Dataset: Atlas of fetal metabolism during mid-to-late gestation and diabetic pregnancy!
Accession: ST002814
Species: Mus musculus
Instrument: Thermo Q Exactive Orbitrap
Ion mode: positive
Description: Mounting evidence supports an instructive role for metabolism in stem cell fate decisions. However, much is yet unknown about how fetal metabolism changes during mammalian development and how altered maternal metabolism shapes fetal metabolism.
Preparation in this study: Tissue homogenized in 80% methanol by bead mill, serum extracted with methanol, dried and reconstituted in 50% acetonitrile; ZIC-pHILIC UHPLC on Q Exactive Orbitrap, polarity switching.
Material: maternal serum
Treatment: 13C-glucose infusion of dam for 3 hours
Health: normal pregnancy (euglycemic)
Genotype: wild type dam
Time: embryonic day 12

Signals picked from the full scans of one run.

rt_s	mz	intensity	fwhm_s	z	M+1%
1339	264.158	6.3e3	303	-	-
1339	281.970	5.7e3	253	-	-
1339	347.980	5.5e3	217	-	-
1339	138.055	4.8e3	34	-	-
1342	247.982	1.7e4	271	-	-
1342	167.046	9.2e3	235	-	-
1342	174.013	8.3e3	263	-	-
1342	245.019	7.4e3	281	-	-
1342	263.960	7.2e3	245	-	-
1342	171.120	3.8e3	27	-	-
1346	121.019	2.8e4	239	-	-
1346	162.045	1.1e4	227	-	-
1346	155.990	8.3e3	296	-	-
1346	142.052	6.0e3	292	-	-
1346	244.117	5.9e3	303	-	-
1346	223.050	5.4e3	48	-	-
1346	463.145	3.9e3	24	-	-
1346	330.201	3.7e3	48	-	-
1349	269.004	2.1e4	216	-	-
1349	143.030	7.3e3	256	-	-
1349	81.017	7.2e3	331	-	-
1349	183.098	5.9e3	210	-	-
1353	159.101	5.4e3	335	-	-
1356	182.023	6.3e4	270	-	-
1356	125.038	1.2e4	314	-	-
1356	82.014	6.6e3	278	-	-
1356	125.019	5.2e3	117	-	-
1356	224.075	5.2e3	89	-	-
1356	108.081	4.3e3	17	-	-
1356	279.092	4.3e3	24	-	-
1359	139.018	1.5e5	313	1	4
1359	164.067	1.2e5	320	1	10
1359	166.046	7.9e4	285	-	-
1359	141.051	5.1e4	317	-	-
1359	97.992	4.7e4	306	-	-
1359	180.044	2.7e4	320	-	-
1359	140.997	2.1e4	234	-	-
1359	96.958	1.9e4	299	-	-
1359	157.028	1.5e4	191	-	-
1359	304.936	1.1e4	267	-	-
1359	240.997	9.1e3	174	-	-
1359	159.007	8.2e3	221	-	-
1359	116.002	7.6e3	239	-	-
1359	226.097	5.8e3	174	-	-
1359	212.985	5.6e3	45	-	-
1359	392.286	5.5e3	310	-	-
1359	447.345	4.9e3	75	-	-
1359	176.128	4.6e3	110	-	-
1363	123.040	9.4e4	324	-	-
1363	137.984	5.3e4	302	-	-
1363	122.006	5.2e4	299	1	15
1363	162.929	4.6e4	306	-	-
1363	135.066	3.0e4	251	-	-
1363	291.068	2.2e4	205	-	-
1363	197.009	2.2e4	221	-	-
1363	136.950	2.0e4	303	-	-
1363	239.963	1.7e4	242	-	-
1363	163.033	1.3e4	303	-	-
1363	223.986	8.3e3	249	-	-
1363	312.999	8.0e3	210	-	-
1363	220.919	7.4e3	288	-	-
1363	261.945	7.3e3	285	-	-
1363	177.993	6.4e3	292	-	-
1363	260.911	5.9e3	292	-	-
1366	274.056	2.3e4	124	-	-
1366	198.097	2.1e4	226	-	-
1366	290.034	1.9e4	194	-	-
1366	275.090	1.8e4	194	-	-
1366	182.029	8.9e3	79	-	-
1370	212.063	4.0e4	37	-	-
1370	438.378	2.1e4	17	-	-
1370	130.050	1.7e4	233	-	-
1370	380.336	1.6e4	14	-	-
1370	212.033	1.2e4	61	-	-
1373	290.268	2.1e5	17	1	20
1373	432.237	2.1e5	17	1	25
1373	278.211	1.8e5	17	1	18
1373	400.243	1.6e5	27	-	-
1373	415.210	1.0e5	17	1	25
1373	295.237	9.7e4	14	-	-
1373	304.247	6.4e4	17	-	-
1373	310.237	5.8e4	14	-	-
1373	327.007	5.2e4	20	-	-
1373	332.278	4.7e4	14	-	-
1373	288.252	4.6e4	17	-	-
1373	212.177	4.6e4	24	-	-
1373	315.252	4.1e4	14	-	-
1373	346.981	4.1e4	273	-	-
1373	351.936	3.9e4	309	-	-
1373	209.068	3.8e4	48	-	-
1373	318.299	3.5e4	14	-	-
1373	256.058	3.3e4	41	-	-
1373	406.221	3.1e4	20	-	-
1373	284.196	3.1e4	92	-	-
1373	258.206	3.0e4	14	-	-
1373	423.248	2.8e4	20	-	-
1373	293.221	2.8e4	14	-	-
1373	230.211	2.6e4	14	-	-
1373	330.216	2.6e4	20	-	-
1373	214.180	2.6e4	20	-	-
1373	378.899	2.3e4	298	-	-
1373	246.196	2.3e4	17	-	-
1373	418.892	2.3e4	309	-	-
1373	370.233	2.3e4	24	-	-
1373	212.164	2.2e4	20	-	-
1373	249.185	2.2e4	14	-	-
1373	212.115	2.1e4	17	-	-
1373	297.159	2.1e4	20	-	-
1373	394.352	2.1e4	17	-	-
1373	262.237	2.1e4	20	-	-
1373	198.149	2.1e4	20	-	-
1373	162.112	2.0e4	20	-	-
1373	306.299	2.0e4	14	-	-
1373	294.242	2.0e4	14	-	-
1373	261.159	2.0e4	20	-	-
1373	316.187	1.9e4	17	-	-
1373	331.001	1.8e4	14	-	-
1373	177.127	1.8e4	14	-	-
1373	311.944	1.8e4	24	-	-
1373	161.096	1.8e4	20	-	-
1373	316.284	1.8e4	24	-	-
1373	268.190	1.7e4	14	-	-
1373	310.200	1.7e4	20	-	-
1373	287.221	1.5e4	31	-	-
1373	283.262	1.4e4	14	-	-
1373	188.164	1.3e4	27	-	-
1373	204.159	1.2e4	31	-	-
1373	166.975	1.1e4	54	-	-
1376	149.023	1.5e5	24	1	9
1376	238.180	1.1e5	17	-	-
1376	117.070	9.1e4	20	-	-
1376	224.200	7.4e4	17	-	-
1376	258.242	6.1e4	14	-	-
1376	272.258	5.7e4	17	-	-
1376	205.086	5.4e4	20	-	-
1376	330.169	5.3e4	24	-	-
1376	212.059	4.9e4	34	-	-
1376	212.105	4.0e4	327	-	-
1376	447.913	3.9e4	10	-	-
1376	244.226	3.7e4	17	-	-
1376	222.148	3.7e4	17	-	-
1376	405.198	3.4e4	24	-	-
1376	212.011	3.3e4	24	-	-
1376	267.206	3.2e4	14	-	-
1376	213.094	3.2e4	61	-	-
1376	200.164	2.9e4	24	-	-
1376	300.289	2.8e4	17	-	-
1376	375.936	2.7e4	31	-	-
1376	216.195	2.6e4	20	-	-
1376	430.886	2.5e4	14	-	-
1376	370.981	2.4e4	34	-	-
1376	166.086	2.3e4	27	-	-
1376	313.982	2.2e4	49	-	-
1376	211.169	2.2e4	20	-	-
1376	219.098	2.0e4	14	-	-
1376	318.938	2.0e4	34	-	-
1376	373.944	1.8e4	276	-	-
1376	432.884	1.8e4	14	-	-
1376	348.310	1.8e4	14	-	-
1376	212.081	1.8e4	34	-	-
1376	452.880	1.7e4	24	-	-
1376	376.341	1.7e4	14	-	-
1376	212.073	1.7e4	17	-	-
1376	257.222	1.6e4	17	-	-
1376	353.206	1.6e4	24	-	-
1376	226.179	1.6e4	20	-	-
1376	255.231	1.5e4	20	-	-
1376	201.185	1.5e4	21	-	-
1376	680.478	1.5e4	17	-	-
1376	174.149	1.5e4	24	-	-
1376	325.248	1.5e4	17	-	-
1376	545.997	1.5e4	31	-	-
1376	286.273	1.4e4	14	-	-
1376	160.133	1.4e4	183	-	-
1376	240.195	1.4e4	20	-	-
1376	299.257	1.2e4	14	-	-
1376	236.164	1.2e4	14	-	-
1376	335.157	1.1e4	34	-	-
1376	445.164	1.1e4	31	-	-
1376	127.075	7.8e3	269	-	-
1380	237.196	2.3e5	20	1	15
1380	256.263	9.5e4	17	1	20
1380	250.180	8.7e4	20	-	-
1380	158.154	8.6e4	24	-	-
1380	228.232	6.6e4	20	-	-
1380	200.201	6.0e4	14	-	-
1380	338.341	5.3e4	21	-	-
1380	172.169	5.2e4	20	-	-
1380	212.130	5.1e4	27	-	-
1380	210.185	4.4e4	20	-	-
1380	220.169	4.3e4	17	-	-
1380	186.185	4.1e4	17	-	-
1380	231.116	3.5e4	27	-	-
1380	214.216	2.8e4	14	-	-
1380	225.195	2.8e4	20	-	-
1380	215.094	2.7e4	351	-	-
1380	251.175	2.2e4	17	-	-
1380	198.185	2.2e4	17	-	-
1380	144.138	2.2e4	27	-	-
1380	241.085	2.0e4	20	-	-
